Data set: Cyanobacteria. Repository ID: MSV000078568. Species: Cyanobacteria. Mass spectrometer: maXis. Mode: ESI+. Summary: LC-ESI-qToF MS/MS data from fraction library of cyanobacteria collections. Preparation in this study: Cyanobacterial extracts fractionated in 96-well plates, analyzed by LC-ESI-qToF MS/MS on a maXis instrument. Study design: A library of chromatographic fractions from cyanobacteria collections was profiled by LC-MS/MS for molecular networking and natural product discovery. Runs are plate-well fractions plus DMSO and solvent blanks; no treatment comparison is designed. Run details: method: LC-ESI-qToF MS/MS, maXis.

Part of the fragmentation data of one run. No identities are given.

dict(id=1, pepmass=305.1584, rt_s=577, peaks=[(139.116, 81), (145.106, 96), (224.882, 74), (261.223, 128), (300.904, 85), (301.878, 85), (303.105, 43), (305.159, 1000)])

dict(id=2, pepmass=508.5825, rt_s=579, peaks=[(104.997, 48), (270.315, 96), (301.183, 39), (322.875, 40), (381.187, 43), (421.223, 41), (434.258, 55), (492.543, 48), (506.349, 42), (508.580, 1000)])

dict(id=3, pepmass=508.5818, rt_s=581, peaks=[(217.949, 36), (226.949, 57), (226.973, 40), (256.310, 77), (285.336, 36), (306.899, 41), (438.234, 34), (506.292, 37), (506.331, 36), (508.581, 1000)])

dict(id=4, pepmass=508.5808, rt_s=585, peaks=[(155.065, 45), (158.965, 46), (210.123, 69), (215.184, 45), (257.309, 55), (276.168, 46), (284.334, 44), (361.055, 55), (497.754, 60), (508.579, 1000)])

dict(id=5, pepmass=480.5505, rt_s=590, peaks=[(228.063, 30), (228.265, 36), (253.116, 33), (256.308, 37), (373.717, 42), (411.138, 35), (431.791, 41), (441.280, 33), (477.476, 35), (480.550, 1000)])

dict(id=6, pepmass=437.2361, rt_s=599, peaks=[(146.906, 88), (184.890, 208), (189.073, 98), (242.927, 76), (320.855, 109), (393.294, 138), (434.298, 134), (435.301, 76), (435.438, 80), (437.236, 1000)])

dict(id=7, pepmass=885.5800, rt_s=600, peaks=[(226.950, 110), (413.263, 363), (414.268, 127), (494.564, 804), (495.299, 1000), (495.570, 326), (496.304, 486), (496.583, 137), (497.305, 133), (885.586, 90)])

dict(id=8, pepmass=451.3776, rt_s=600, peaks=[(189.013, 82), (271.237, 67), (305.204, 81), (314.173, 69), (357.898, 79), (381.305, 89), (393.195, 86), (413.265, 1000), (414.277, 97), (451.377, 368)])

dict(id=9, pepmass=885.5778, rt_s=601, peaks=[(226.953, 188), (413.265, 453), (414.269, 194), (494.568, 1000), (495.299, 658), (495.570, 260), (496.304, 346), (496.566, 102), (508.570, 96), (885.580, 89)])

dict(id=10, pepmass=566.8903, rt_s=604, peaks=[(59.069, 238), (123.120, 213), (226.951, 1000), (265.957, 336), (284.287, 217), (294.943, 370), (362.928, 306), (363.866, 226), (430.914, 604), (564.597, 272)])

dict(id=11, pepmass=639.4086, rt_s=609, peaks=[(129.982, 82), (158.964, 131), (171.098, 97), (262.255, 92), (288.211, 80), (327.137, 95), (371.173, 87), (569.317, 107), (636.361, 92), (639.406, 1000)])

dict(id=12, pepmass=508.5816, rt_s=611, peaks=[(164.930, 52), (270.316, 53), (274.801, 55), (306.909, 53), (417.237, 69), (437.235, 113), (442.295, 55), (453.774, 60), (506.539, 56), (508.580, 1000)])

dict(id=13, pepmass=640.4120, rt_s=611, peaks=[(158.968, 391), (199.958, 353), (226.948, 737), (227.957, 361), (265.958, 353), (283.263, 835), (284.284, 421), (369.878, 398), (569.312, 752), (640.406, 1000)])

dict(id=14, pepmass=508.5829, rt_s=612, peaks=[(118.096, 43), (226.952, 87), (270.318, 59), (306.893, 86), (308.917, 50), (421.219, 56), (437.238, 65), (450.521, 43), (506.306, 42), (508.581, 1000)])

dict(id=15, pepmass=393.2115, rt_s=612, peaks=[(149.026, 297), (166.098, 72), (226.955, 70), (227.204, 73), (292.815, 82), (305.342, 92), (375.199, 77), (391.181, 68), (391.333, 101), (393.209, 1000)])

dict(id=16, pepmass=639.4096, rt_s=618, peaks=[(259.119, 96), (283.263, 119), (310.311, 91), (361.196, 94), (569.309, 136), (574.349, 98), (607.339, 92), (620.661, 91), (637.401, 94), (639.406, 1000)])

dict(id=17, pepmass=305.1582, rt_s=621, peaks=[(129.987, 50), (162.908, 56), (227.106, 59), (236.989, 60), (256.921, 64), (303.103, 68), (303.143, 117), (305.159, 1000)])

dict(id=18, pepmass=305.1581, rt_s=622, peaks=[(117.071, 66), (209.832, 68), (236.891, 57), (238.911, 69), (257.859, 61), (260.891, 65), (303.102, 68), (303.148, 74), (305.159, 1000)])

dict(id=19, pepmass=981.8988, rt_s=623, peaks=[(158.965, 127), (226.955, 241), (436.207, 99), (493.805, 99), (494.565, 1000), (495.574, 300), (568.854, 97), (608.877, 105), (828.789, 119), (979.626, 99)])

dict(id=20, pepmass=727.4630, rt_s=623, peaks=[(161.128, 83), (220.936, 89), (226.953, 114), (320.866, 94), (335.181, 81), (388.861, 83), (430.926, 126), (592.817, 98), (661.933, 79), (727.455, 1000)])

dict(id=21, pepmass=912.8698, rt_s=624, peaks=[(226.953, 100), (306.900, 55), (406.393, 44), (420.900, 44), (494.564, 1000), (495.568, 282), (496.566, 148), (497.575, 43), (522.592, 110), (842.832, 40)])

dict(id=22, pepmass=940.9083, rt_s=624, peaks=[(226.952, 236), (268.976, 78), (294.947, 137), (362.929, 128), (494.565, 84), (522.598, 1000), (523.600, 503), (524.597, 137), (800.887, 78), (911.617, 75)])

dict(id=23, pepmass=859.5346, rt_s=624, peaks=[(226.950, 147), (320.860, 202), (362.922, 134), (441.294, 350), (442.307, 210), (522.596, 1000), (523.597, 456), (524.617, 126), (658.802, 128), (859.536, 521)])

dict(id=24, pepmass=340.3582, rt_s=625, peaks=[(112.050, 59), (144.135, 46), (165.009, 42), (206.956, 47), (207.119, 40), (300.969, 46), (301.142, 57), (321.154, 45), (338.209, 42), (340.357, 1000)])

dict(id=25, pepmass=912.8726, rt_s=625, peaks=[(226.955, 127), (267.138, 42), (294.947, 42), (332.904, 48), (436.950, 42), (494.565, 1000), (495.043, 43), (495.569, 398), (496.573, 86), (696.895, 41)])

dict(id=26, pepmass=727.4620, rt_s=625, peaks=[(226.952, 107), (252.879, 93), (307.223, 77), (320.873, 100), (353.891, 78), (452.229, 86), (470.832, 85), (488.780, 78), (685.440, 160), (727.458, 1000)])

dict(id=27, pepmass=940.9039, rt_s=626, peaks=[(131.896, 37), (189.093, 39), (226.952, 228), (226.977, 56), (299.091, 36), (362.933, 43), (430.911, 43), (522.598, 1000), (523.601, 321), (524.609, 173)])

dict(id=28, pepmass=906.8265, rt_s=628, peaks=[(158.964, 377), (226.952, 486), (362.926, 265), (494.566, 1000), (495.558, 211), (498.902, 111), (522.605, 139), (770.849, 158), (903.561, 189), (903.589, 116)])

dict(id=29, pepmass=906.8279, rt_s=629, peaks=[(226.951, 313), (294.944, 99), (362.931, 84), (430.914, 99), (494.564, 1000), (495.570, 102), (498.908, 108), (702.874, 143), (770.859, 82), (903.578, 189)])

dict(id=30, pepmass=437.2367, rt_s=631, peaks=[(97.900, 83), (184.890, 125), (232.971, 78), (242.288, 120), (252.882, 74), (298.135, 74), (315.166, 95), (434.771, 74), (435.294, 81), (437.237, 1000)])

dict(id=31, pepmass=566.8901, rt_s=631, peaks=[(158.965, 517), (226.952, 1000), (294.940, 574), (332.851, 204), (355.257, 211), (362.930, 521), (430.915, 551), (441.302, 215), (564.487, 200), (564.581, 200)])

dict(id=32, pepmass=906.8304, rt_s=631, peaks=[(226.952, 177), (362.929, 178), (430.919, 199), (441.291, 138), (494.567, 1000), (498.908, 93), (564.856, 59), (634.881, 69), (770.859, 80), (904.568, 100)])

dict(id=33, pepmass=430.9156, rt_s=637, peaks=[(158.965, 207), (177.112, 114), (226.952, 1000), (228.951, 93), (261.132, 68), (320.861, 99), (378.406, 65), (415.268, 70), (429.236, 112), (429.316, 139)])

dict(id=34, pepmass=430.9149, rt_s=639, peaks=[(133.086, 47), (158.965, 227), (226.952, 1000), (228.953, 67), (294.938, 92), (362.922, 109), (415.260, 79), (428.287, 51), (429.162, 151), (429.316, 202)])

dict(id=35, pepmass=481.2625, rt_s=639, peaks=[(149.026, 76), (209.040, 76), (238.016, 74), (247.135, 76), (254.280, 84), (437.350, 91), (441.294, 1000), (442.299, 367), (449.740, 81), (481.262, 961)])

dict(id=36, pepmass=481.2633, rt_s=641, peaks=[(156.183, 62), (194.086, 66), (254.295, 88), (331.751, 64), (359.149, 62), (441.297, 817), (442.299, 278), (443.315, 118), (445.315, 64), (481.263, 1000)])

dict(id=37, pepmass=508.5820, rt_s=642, peaks=[(112.052, 61), (128.954, 61), (209.137, 64), (243.137, 69), (336.826, 66), (441.297, 299), (442.302, 74), (505.280, 79), (506.570, 65), (508.580, 1000)])

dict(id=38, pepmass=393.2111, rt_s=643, peaks=[(226.950, 54), (251.065, 65), (284.815, 57), (325.172, 69), (332.168, 65), (350.284, 63), (390.185, 74), (390.266, 55), (391.202, 63), (393.211, 1000)])

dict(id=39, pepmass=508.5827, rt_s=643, peaks=[(226.956, 123), (277.106, 72), (371.163, 72), (434.246, 68), (437.224, 83), (441.300, 375), (448.100, 67), (472.263, 63), (496.807, 76), (508.582, 1000)])

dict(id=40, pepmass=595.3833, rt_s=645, peaks=[(155.070, 102), (184.108, 86), (184.894, 142), (226.948, 165), (320.866, 129), (409.170, 88), (435.765, 88), (525.285, 169), (552.303, 93), (595.376, 1000)])

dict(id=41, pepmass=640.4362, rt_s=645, peaks=[(158.965, 513), (226.951, 1000), (283.265, 628), (311.291, 404), (450.825, 333), (569.315, 455), (573.423, 346), (637.386, 391), (637.520, 346), (638.618, 372)])

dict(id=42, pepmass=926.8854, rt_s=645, peaks=[(226.950, 74), (237.972, 55), (311.030, 56), (362.930, 109), (494.564, 1000), (495.575, 260), (508.576, 58), (602.301, 57), (650.861, 55), (795.505, 84)])

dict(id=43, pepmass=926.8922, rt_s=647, peaks=[(197.968, 89), (226.952, 241), (428.953, 81), (468.287, 92), (494.564, 1000), (495.569, 440), (565.277, 99), (719.856, 88), (809.856, 99), (923.002, 136)])

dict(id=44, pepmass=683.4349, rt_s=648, peaks=[(148.065, 75), (158.973, 79), (173.022, 75), (226.950, 189), (242.924, 108), (419.228, 108), (612.352, 80), (613.328, 96), (615.343, 76), (683.435, 1000)])

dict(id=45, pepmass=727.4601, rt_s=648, peaks=[(226.954, 177), (250.875, 87), (252.874, 187), (320.860, 160), (456.854, 92), (495.575, 96), (608.890, 113), (685.445, 134), (725.593, 146), (727.461, 1000)])

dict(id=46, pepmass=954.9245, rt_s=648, peaks=[(226.950, 169), (243.938, 74), (362.932, 57), (455.304, 58), (474.319, 53), (494.553, 61), (520.579, 55), (522.597, 1000), (523.601, 646), (524.600, 78)])

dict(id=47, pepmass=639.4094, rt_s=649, peaks=[(104.991, 79), (158.969, 114), (174.092, 71), (232.989, 75), (265.960, 77), (272.202, 73), (311.294, 86), (570.319, 73), (637.420, 90), (639.404, 1000)])

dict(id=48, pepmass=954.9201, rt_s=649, peaks=[(194.164, 42), (226.952, 148), (430.928, 52), (434.882, 41), (447.208, 40), (494.573, 59), (522.597, 1000), (523.603, 491), (524.602, 133), (886.283, 42)])

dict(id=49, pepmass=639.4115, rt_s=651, peaks=[(261.119, 81), (271.152, 94), (283.269, 103), (362.927, 88), (502.386, 83), (513.267, 106), (570.327, 135), (606.383, 81), (607.909, 88), (639.407, 1000)])

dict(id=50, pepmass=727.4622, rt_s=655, peaks=[(158.967, 81), (226.954, 165), (252.908, 89), (257.162, 108), (352.806, 74), (379.913, 79), (524.814, 114), (524.850, 109), (592.813, 96), (727.458, 1000)])

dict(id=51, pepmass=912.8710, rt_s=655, peaks=[(226.951, 88), (265.970, 45), (482.532, 418), (483.532, 326), (484.546, 62), (494.565, 1000), (495.569, 344), (496.566, 114), (522.592, 92), (555.470, 47)])

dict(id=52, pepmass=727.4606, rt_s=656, peaks=[(184.897, 93), (235.135, 91), (252.879, 162), (320.871, 134), (351.160, 89), (524.831, 159), (525.299, 88), (633.082, 89), (657.354, 108), (727.463, 1000)])

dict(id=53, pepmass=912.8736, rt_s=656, peaks=[(226.952, 201), (265.962, 224), (482.529, 442), (483.530, 176), (494.565, 1000), (495.568, 299), (496.567, 132), (522.596, 55), (523.597, 52), (605.913, 61)])

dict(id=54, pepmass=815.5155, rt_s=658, peaks=[(158.963, 115), (226.951, 146), (237.150, 91), (372.160, 76), (386.231, 76), (455.307, 107), (540.894, 132), (566.893, 93), (658.398, 120), (815.513, 1000)])

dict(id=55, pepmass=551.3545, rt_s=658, peaks=[(142.058, 85), (227.267, 83), (315.168, 77), (355.720, 82), (377.183, 80), (469.218, 85), (481.272, 132), (482.273, 155), (494.563, 75), (551.355, 1000)])

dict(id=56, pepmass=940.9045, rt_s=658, peaks=[(158.964, 111), (226.952, 285), (265.959, 94), (498.897, 95), (508.577, 72), (522.595, 1000), (523.602, 352), (523.666, 68), (524.601, 68), (770.848, 72)])

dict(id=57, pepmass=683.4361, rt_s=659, peaks=[(158.964, 102), (207.029, 75), (264.923, 58), (325.019, 55), (401.009, 53), (430.911, 70), (523.583, 82), (650.418, 56), (681.421, 84), (683.430, 1000)])

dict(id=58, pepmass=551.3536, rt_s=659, peaks=[(130.156, 170), (186.087, 100), (239.168, 94), (293.178, 98), (481.258, 170), (482.263, 96), (508.538, 125), (549.318, 161), (549.354, 92), (551.351, 1000)])

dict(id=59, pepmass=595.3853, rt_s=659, peaks=[(184.887, 131), (226.953, 173), (320.863, 153), (388.855, 160), (430.903, 135), (469.251, 122), (525.295, 182), (547.266, 142), (593.393, 173), (595.380, 1000)])

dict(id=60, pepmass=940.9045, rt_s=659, peaks=[(226.951, 571), (362.919, 155), (430.911, 244), (494.570, 196), (508.588, 103), (510.551, 105), (522.594, 1000), (523.600, 712), (524.599, 167), (566.884, 110)])

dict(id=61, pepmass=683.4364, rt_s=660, peaks=[(154.159, 80), (226.951, 145), (252.866, 89), (341.021, 86), (613.341, 86), (624.495, 86), (630.373, 87), (680.481, 92), (681.559, 94), (683.432, 1000)])

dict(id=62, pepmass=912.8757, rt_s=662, peaks=[(226.944, 75), (482.530, 439), (483.534, 192), (494.563, 1000), (495.566, 309), (496.571, 140), (498.903, 118), (522.591, 87), (523.597, 89), (566.873, 71)])

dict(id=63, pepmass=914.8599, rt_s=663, peaks=[(158.965, 119), (226.948, 114), (301.172, 64), (482.526, 496), (483.533, 196), (494.564, 1000), (494.679, 59), (495.565, 343), (496.562, 164), (522.590, 192)])

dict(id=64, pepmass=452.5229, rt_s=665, peaks=[(149.022, 311), (282.272, 261), (283.176, 335), (300.146, 311), (317.910, 491), (339.129, 317), (369.968, 248), (393.207, 261), (450.505, 261), (452.519, 1000)])

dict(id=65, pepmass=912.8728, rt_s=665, peaks=[(158.964, 97), (226.952, 186), (265.964, 117), (362.940, 90), (482.532, 336), (483.535, 147), (494.567, 1000), (495.571, 352), (496.578, 144), (909.563, 88)])

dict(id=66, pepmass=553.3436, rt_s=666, peaks=[(47.995, 42), (226.952, 45), (441.214, 59), (497.279, 1000), (498.282, 538), (499.285, 65), (550.634, 84), (551.351, 326), (551.637, 121), (551.827, 68)])

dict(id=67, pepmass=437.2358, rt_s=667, peaks=[(149.029, 50), (184.890, 133), (186.216, 69), (214.263, 77), (252.882, 64), (259.078, 53), (320.871, 113), (357.156, 51), (435.299, 71), (437.236, 1000)])

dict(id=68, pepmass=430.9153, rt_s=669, peaks=[(90.977, 63), (129.989, 79), (158.963, 178), (226.951, 1000), (227.954, 60), (294.940, 87), (325.143, 62), (429.171, 59), (429.279, 79), (429.323, 138)])

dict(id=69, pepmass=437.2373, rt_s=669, peaks=[(129.985, 86), (149.029, 73), (184.887, 101), (190.900, 64), (276.156, 70), (320.867, 78), (368.958, 67), (371.166, 80), (435.234, 61), (437.239, 1000)])

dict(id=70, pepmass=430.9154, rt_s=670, peaks=[(129.988, 61), (149.023, 61), (158.964, 157), (226.953, 1000), (252.878, 58), (294.940, 53), (362.925, 126), (415.255, 55), (428.273, 65), (429.327, 76)])

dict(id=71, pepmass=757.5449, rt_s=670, peaks=[(158.967, 158), (187.064, 101), (207.131, 103), (336.935, 111), (401.957, 105), (468.978, 101), (566.890, 123), (754.491, 103), (755.455, 195), (757.544, 1000)])

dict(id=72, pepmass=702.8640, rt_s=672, peaks=[(158.964, 615), (226.952, 1000), (294.948, 101), (362.925, 304), (430.913, 646), (456.842, 107), (498.900, 123), (566.885, 101), (699.453, 121), (699.740, 110)])

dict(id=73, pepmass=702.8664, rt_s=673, peaks=[(158.963, 309), (226.952, 775), (227.950, 147), (265.969, 210), (362.927, 230), (401.940, 129), (430.913, 1000), (498.904, 260), (566.885, 144), (567.893, 115)])

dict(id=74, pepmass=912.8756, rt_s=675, peaks=[(226.950, 182), (265.960, 116), (430.917, 175), (482.536, 243), (483.527, 105), (494.569, 1000), (495.572, 487), (498.905, 196), (605.906, 93), (909.591, 108)])

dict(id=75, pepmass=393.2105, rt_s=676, peaks=[(158.965, 48), (199.135, 45), (226.949, 50), (255.930, 38), (324.986, 38), (333.004, 52), (362.181, 42), (391.197, 43), (391.306, 39), (393.210, 1000)])

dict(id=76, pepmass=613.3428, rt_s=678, peaks=[(226.951, 125), (239.101, 103), (328.969, 107), (337.873, 113), (355.070, 98), (609.348, 102), (610.633, 105), (610.689, 111), (611.264, 105), (613.341, 1000)])

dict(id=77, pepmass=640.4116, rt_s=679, peaks=[(133.083, 275), (197.982, 255), (226.952, 625), (281.948, 260), (483.012, 280), (569.310, 290), (581.421, 270), (638.373, 275), (638.901, 330), (640.416, 1000)])

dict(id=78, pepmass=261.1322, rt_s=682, peaks=[(107.963, 26), (193.120, 37), (256.958, 28), (258.278, 25), (258.969, 29), (259.076, 110), (259.116, 69), (259.155, 35), (259.212, 22), (261.132, 1000)])

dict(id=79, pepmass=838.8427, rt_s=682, peaks=[(158.962, 191), (226.950, 1000), (265.963, 157), (362.927, 177), (363.930, 157), (430.916, 110), (498.906, 127), (566.897, 213), (634.873, 142), (770.837, 121)])

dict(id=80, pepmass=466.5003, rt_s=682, peaks=[(158.964, 167), (226.951, 163), (265.967, 312), (432.283, 113), (463.294, 278), (463.777, 146), (464.271, 161), (464.520, 209), (464.793, 107), (466.499, 1000)])

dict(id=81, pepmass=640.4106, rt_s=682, peaks=[(128.950, 203), (142.066, 186), (226.959, 176), (243.165, 173), (341.942, 180), (543.323, 173), (569.314, 258), (638.526, 183), (638.649, 186), (640.409, 1000)])

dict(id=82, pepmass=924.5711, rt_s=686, peaks=[(226.952, 243), (482.537, 203), (494.566, 215), (495.572, 196), (537.226, 1000), (538.231, 417), (613.246, 708), (645.272, 392), (646.276, 269), (924.571, 554)])

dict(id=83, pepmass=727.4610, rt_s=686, peaks=[(141.052, 108), (226.951, 388), (271.158, 100), (420.879, 91), (456.838, 92), (524.820, 84), (592.802, 87), (725.464, 131), (725.579, 110), (727.462, 1000)])

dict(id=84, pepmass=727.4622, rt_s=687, peaks=[(200.950, 61), (226.951, 133), (456.829, 67), (569.319, 60), (642.420, 64), (657.371, 82), (658.444, 67), (725.400, 107), (725.443, 67), (727.458, 1000)])

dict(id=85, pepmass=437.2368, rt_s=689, peaks=[(158.965, 50), (243.736, 50), (252.868, 67), (269.139, 50), (300.975, 45), (320.862, 51), (356.156, 65), (434.287, 92), (435.227, 76), (437.234, 1000)])

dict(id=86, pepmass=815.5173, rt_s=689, peaks=[(165.163, 80), (226.952, 300), (259.071, 88), (286.207, 89), (337.137, 83), (362.919, 105), (401.951, 78), (510.519, 81), (592.814, 81), (815.513, 1000)])

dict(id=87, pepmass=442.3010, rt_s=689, peaks=[(166.085, 212), (215.094, 188), (259.048, 192), (275.105, 200), (309.162, 176), (325.322, 212), (377.144, 176), (395.331, 180), (439.513, 176), (442.301, 1000)])

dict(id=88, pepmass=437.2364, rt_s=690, peaks=[(157.101, 43), (158.963, 46), (188.986, 52), (300.961, 41), (304.982, 81), (320.869, 81), (321.877, 47), (434.284, 66), (435.234, 44), (437.234, 1000)])

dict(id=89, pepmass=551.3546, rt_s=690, peaks=[(213.171, 81), (298.346, 82), (397.209, 81), (465.239, 81), (481.260, 297), (482.273, 81), (492.550, 96), (548.580, 90), (549.640, 84), (551.352, 1000)])

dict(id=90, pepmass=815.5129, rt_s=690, peaks=[(158.968, 119), (226.949, 234), (278.034, 99), (381.299, 97), (471.414, 109), (471.929, 103), (498.902, 105), (552.621, 109), (813.413, 115), (815.510, 1000)])

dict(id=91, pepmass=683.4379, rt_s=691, peaks=[(189.094, 50), (226.952, 195), (430.903, 82), (613.343, 57), (614.342, 51), (679.464, 60), (681.385, 80), (681.421, 89), (681.555, 49), (683.432, 1000)])

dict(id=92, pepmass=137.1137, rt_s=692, peaks=[(106.064, 176), (107.073, 114), (108.078, 253), (120.080, 289), (121.089, 1000), (122.089, 147), (123.087, 176), (137.113, 282)])

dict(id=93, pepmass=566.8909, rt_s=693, peaks=[(158.964, 442), (226.951, 911), (282.309, 252), (294.936, 300), (362.926, 846), (430.912, 1000), (563.429, 258), (564.611, 225), (565.334, 240), (565.368, 368)])

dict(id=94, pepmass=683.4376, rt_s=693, peaks=[(219.108, 50), (226.949, 50), (302.102, 50), (326.306, 48), (362.928, 69), (474.301, 49), (514.231, 47), (542.278, 48), (681.403, 99), (683.433, 1000)])

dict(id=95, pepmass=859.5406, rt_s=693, peaks=[(158.965, 291), (226.950, 327), (388.843, 113), (418.864, 120), (430.915, 255), (467.258, 131), (494.569, 368), (566.890, 172), (651.861, 142), (859.536, 1000)])

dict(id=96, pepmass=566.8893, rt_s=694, peaks=[(90.977, 195), (129.987, 176), (158.965, 635), (226.953, 1000), (294.937, 374), (362.928, 884), (430.914, 896), (431.919, 176), (434.902, 170), (522.571, 251)])

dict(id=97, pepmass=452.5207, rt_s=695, peaks=[(140.948, 66), (172.008, 85), (187.034, 78), (228.232, 74), (228.274, 86), (282.302, 66), (315.229, 68), (411.158, 75), (450.471, 71), (452.519, 1000)])

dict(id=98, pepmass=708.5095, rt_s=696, peaks=[(226.955, 236), (439.200, 240), (495.263, 1000), (496.267, 305), (551.329, 394), (607.383, 198), (608.397, 184), (663.452, 731), (664.459, 312), (708.509, 794)])

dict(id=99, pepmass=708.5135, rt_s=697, peaks=[(439.201, 431), (495.266, 1000), (496.267, 322), (497.275, 142), (551.329, 704), (552.328, 223), (607.387, 249), (663.451, 721), (664.456, 366), (708.509, 709)])

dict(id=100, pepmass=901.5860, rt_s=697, peaks=[(226.951, 187), (531.240, 225), (559.234, 171), (563.265, 467), (591.260, 1000), (592.262, 270), (622.279, 129), (623.286, 517), (624.291, 236), (901.584, 958)])

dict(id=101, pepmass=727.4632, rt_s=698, peaks=[(685.435, 1000), (686.439, 416), (687.442, 115), (727.459, 42)])

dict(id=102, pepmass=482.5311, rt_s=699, peaks=[(226.252, 18), (240.269, 13), (254.285, 63), (255.292, 25), (282.317, 15), (441.300, 22), (464.519, 42), (465.520, 15), (480.517, 45), (482.532, 1000)])

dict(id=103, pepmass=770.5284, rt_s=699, peaks=[(108.082, 1000), (109.082, 171), (226.953, 268), (362.926, 110), (430.913, 82), (441.268, 174), (441.769, 126), (498.902, 159), (634.883, 154), (770.531, 200)])

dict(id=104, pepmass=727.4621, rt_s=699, peaks=[(685.439, 1000), (686.442, 435), (687.444, 100)])

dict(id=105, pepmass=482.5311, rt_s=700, peaks=[(254.284, 48), (255.289, 14), (258.277, 25), (259.280, 13), (441.296, 16), (442.304, 19), (464.519, 21), (465.536, 12), (480.521, 44), (482.529, 1000)])

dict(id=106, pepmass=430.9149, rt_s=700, peaks=[(134.094, 83), (158.965, 248), (173.148, 80), (177.110, 80), (226.951, 1000), (227.949, 82), (347.217, 94), (415.251, 82), (428.026, 88), (429.320, 181)])

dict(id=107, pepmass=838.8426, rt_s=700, peaks=[(158.966, 147), (173.080, 1000), (174.082, 121), (175.085, 130), (177.136, 160), (226.951, 699), (227.954, 110), (362.927, 212), (566.893, 149), (702.866, 235)])

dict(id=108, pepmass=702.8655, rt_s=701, peaks=[(158.964, 342), (226.953, 775), (362.926, 256), (383.143, 194), (430.914, 742), (495.265, 1000), (551.328, 524), (566.889, 199), (607.389, 204), (663.452, 402)])

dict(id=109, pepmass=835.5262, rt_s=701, peaks=[(173.079, 1000), (174.083, 195), (176.146, 68), (226.950, 351), (227.955, 69), (430.915, 136), (498.910, 72), (507.802, 65), (566.891, 129), (685.425, 80)])

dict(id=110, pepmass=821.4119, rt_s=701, peaks=[(158.963, 148), (160.113, 92), (162.130, 135), (163.123, 86), (226.952, 144), (498.897, 87), (685.434, 1000), (686.438, 340), (687.444, 197), (818.615, 110)])

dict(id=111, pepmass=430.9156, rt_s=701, peaks=[(90.975, 64), (132.139, 42), (158.965, 139), (226.951, 1000), (227.957, 55), (228.962, 42), (311.295, 42), (415.260, 88), (428.722, 44), (429.315, 149)])

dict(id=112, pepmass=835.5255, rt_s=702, peaks=[(158.962, 49), (173.078, 1000), (174.082, 64), (174.129, 64), (226.949, 205), (430.911, 54), (566.882, 84), (685.434, 47), (702.863, 176), (770.845, 72)])

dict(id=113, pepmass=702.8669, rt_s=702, peaks=[(158.963, 398), (226.952, 1000), (362.923, 249), (430.913, 680), (495.263, 545), (498.904, 187), (551.327, 293), (566.892, 211), (607.387, 156), (663.454, 771)])

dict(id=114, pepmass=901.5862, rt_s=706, peaks=[(226.951, 153), (531.239, 247), (559.233, 228), (563.263, 280), (564.268, 205), (591.260, 1000), (592.262, 556), (623.284, 368), (624.292, 175), (901.582, 837)])

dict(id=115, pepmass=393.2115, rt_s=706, peaks=[(115.078, 45), (143.085, 46), (144.006, 44), (150.991, 50), (158.966, 183), (226.954, 206), (289.188, 42), (390.242, 53), (391.244, 48), (393.209, 1000)])

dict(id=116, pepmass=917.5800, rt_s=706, peaks=[(257.101, 146), (537.228, 1000), (538.228, 95), (565.247, 100), (579.255, 128), (581.216, 114), (613.244, 600), (639.280, 138), (645.268, 538), (917.579, 300)])

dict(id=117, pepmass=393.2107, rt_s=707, peaks=[(158.965, 107), (184.890, 30), (226.954, 78), (331.230, 30), (353.211, 41), (391.154, 50), (391.191, 41), (391.262, 43), (391.410, 35), (393.212, 1000)])

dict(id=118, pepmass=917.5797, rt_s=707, peaks=[(226.955, 181), (537.227, 1000), (538.227, 145), (566.251, 102), (579.260, 126), (613.246, 516), (639.283, 225), (640.309, 140), (645.273, 596), (917.587, 329)])
